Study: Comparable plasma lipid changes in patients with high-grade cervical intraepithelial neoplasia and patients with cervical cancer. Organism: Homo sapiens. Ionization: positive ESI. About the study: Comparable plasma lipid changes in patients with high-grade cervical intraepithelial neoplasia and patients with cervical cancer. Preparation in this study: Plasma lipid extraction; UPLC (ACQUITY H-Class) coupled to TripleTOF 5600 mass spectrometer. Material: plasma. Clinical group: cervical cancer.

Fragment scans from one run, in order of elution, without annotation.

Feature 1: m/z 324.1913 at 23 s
**strong (over 25%)** 149.0200,205.0826,238.9108,279.1571,279.1642,282.1703,289.2055,307.1751,307.2345,307.2518,324.1886

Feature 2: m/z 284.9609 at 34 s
**strong (over 25%)** 284.9611
**weak (up to 25%)** 160.9757,222.9665

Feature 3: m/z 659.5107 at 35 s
**strong (over 25%)** 659.5049,659.5157
**weak (up to 25%)** 450.7794,597.9539

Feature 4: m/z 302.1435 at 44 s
**strong (over 25%)** 302.1415,302.1464
**weak (up to 25%)** 59.0591,261.0245,285.2519

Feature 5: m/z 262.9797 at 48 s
**strong (over 25%)** 104.9922,262.9779,262.9825
**weak (up to 25%)** 180.9542,180.9809,202.9738,204.9391

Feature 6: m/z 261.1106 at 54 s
**strong (over 25%)** 261.1089
**weak (up to 25%)** 59.0600,113.0647,159.0076,173.1001,176.8849,183.1461,200.9693,201.7753

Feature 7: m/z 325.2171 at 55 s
**strong (over 25%)** 325.2123,325.2174
**weak (up to 25%)** 88.1164,145.0999,169.0976,233.1609,281.1888,282.1942,282.9922,283.1396,283.1777,283.2324,289.2009,290.1893,306.2548,307.1976,307.2124

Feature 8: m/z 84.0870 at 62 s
**strong (over 25%)** 84.0815,84.0840
**weak (up to 25%)** 84.0400,84.0529,84.0633

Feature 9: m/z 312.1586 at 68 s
**strong (over 25%)** 245.2236,263.2340,295.2552,312.1546
**weak (up to 25%)** 112.0813,227.0735,263.2226,295.2650

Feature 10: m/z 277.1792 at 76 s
**strong (over 25%)** 216.9524,221.1114,221.1178
**weak (up to 25%)** 259.1674,259.2084

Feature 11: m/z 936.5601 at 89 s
**strong (over 25%)** 936.5479,936.5609,936.5738
**weak (up to 25%)** 251.1401

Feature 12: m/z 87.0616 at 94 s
**strong (over 25%)** 59.0492,59.0612
